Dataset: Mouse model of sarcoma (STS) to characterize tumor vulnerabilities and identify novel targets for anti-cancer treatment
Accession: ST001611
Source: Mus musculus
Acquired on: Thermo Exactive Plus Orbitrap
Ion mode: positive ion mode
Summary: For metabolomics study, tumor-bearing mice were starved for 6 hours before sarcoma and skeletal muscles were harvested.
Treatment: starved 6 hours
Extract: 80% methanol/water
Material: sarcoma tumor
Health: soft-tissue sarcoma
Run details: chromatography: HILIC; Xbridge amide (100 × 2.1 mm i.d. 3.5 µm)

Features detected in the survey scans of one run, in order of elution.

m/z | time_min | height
114.061 | 8.36 | 1.8e5
276.156 | 8.36 | 1.5e5
236.150 | 8.36 | 1.1e5
285.121 | 8.36 | 9.9e4
126.092 | 8.36 | 8.5e4
82.052 | 8.36 | 8.3e4
82.998 | 8.36 | 8.3e4
111.055 | 8.36 | 6.6e4
245.106 | 8.38 | 3.7e5
83.060 | 8.38 | 3.4e5
164.082 | 8.38 | 3.2e5
93.045 | 8.38 | 3.2e5
180.077 | 8.38 | 3.1e5
152.082 | 8.38 | 2.1e5
192.077 | 8.38 | 1.5e5
138.066 | 8.38 | 1.4e5
260.197 | 8.38 | 1.2e5
325.082 | 8.38 | 1.0e5
111.068 | 8.38 | 8.6e4
336.140 | 8.38 | 8.4e4
253.096 | 8.40 | 3.6e5
489.220 | 8.40 | 3.0e5
372.199 | 8.40 | 1.9e5
213.101 | 8.40 | 1.9e5
171.090 | 8.40 | 9.7e4
72.044 | 8.40 | 6.5e4
279.086 | 8.42 | 4.3e5
112.555 | 8.42 | 3.2e5
339.098 | 8.42 | 2.8e5
150.103 | 8.42 | 2.6e5
121.567 | 8.42 | 2.6e5
97.076 | 8.42 | 2.5e5
589.176 | 8.42 | 2.1e5
179.129 | 8.42 | 1.5e5
81.043 | 8.42 | 1.5e5
687.469 | 8.42 | 1.5e5
501.160 | 8.42 | 1.4e5
223.119 | 8.42 | 1.3e5
391.285 | 8.42 | 1.3e5
519.199 | 8.42 | 1.3e5
154.073 | 8.42 | 5.7e4
150.065 | 8.42 | 5.1e4
668.159 | 8.42 | 5.0e4
161.572 | 8.42 | 4.2e4
171.099 | 8.42 | 4.1e4
323.120 | 8.43 | 3.6e5
424.196 | 8.43 | 3.5e5
180.114 | 8.43 | 2.9e5
255.145 | 8.43 | 2.7e5
152.567 | 8.43 | 1.8e5
279.077 | 8.43 | 1.6e5
81.044 | 8.43 | 1.6e5
158.053 | 8.43 | 1.3e5
166.097 | 8.43 | 1.1e5
240.633 | 8.43 | 9.5e4
373.153 | 8.45 | 2.8e5
358.208 | 8.45 | 2.0e5
527.159 | 8.45 | 1.7e5
149.047 | 8.45 | 1.5e5
125.071 | 8.45 | 8.3e4
141.059 | 8.45 | 4.5e4
85.028 | 8.47 | 2.7e5
487.166 | 8.47 | 2.3e5
97.029 | 8.47 | 2.3e5
127.039 | 8.47 | 1.8e5
219.134 | 8.47 | 1.7e5
143.082 | 8.47 | 1.1e5
505.179 | 8.47 | 9.6e4
236.150 | 8.47 | 8.0e4
184.046 | 8.47 | 5.3e4
377.054 | 8.47 | 4.7e4
186.078 | 8.47 | 4.6e4
143.995 | 8.47 | 2.2e4
99.092 | 8.49 | 3.4e5
318.203 | 8.49 | 2.0e5
150.078 | 8.49 | 1.6e5
482.199 | 8.49 | 1.4e5
274.187 | 8.49 | 1.2e5
199.181 | 8.49 | 1.2e5
109.029 | 8.49 | 8.0e4
125.108 | 8.49 | 7.3e4
173.021 | 8.49 | 6.4e4
297.087 | 8.49 | 4.6e4
85.076 | 8.49 | 4.6e4
117.102 | 8.49 | 4.6e4
125.090 | 8.49 | 4.5e4
126.092 | 8.49 | 4.4e4
162.149 | 8.49 | 4.2e4
102.055 | 8.49 | 3.4e4
84.011 | 8.49 | 2.7e4
90.055 | 8.51 | 3.2e5
130.050 | 8.51 | 2.9e5
133.074 | 8.51 | 1.9e5
84.081 | 8.51 | 1.7e5
241.032 | 8.51 | 9.3e4
128.046 | 8.51 | 9.2e4
177.958 | 8.51 | 5.0e4
157.098 | 8.51 | 5.0e4
139.098 | 8.51 | 4.9e4
142.134 | 8.51 | 4.5e4
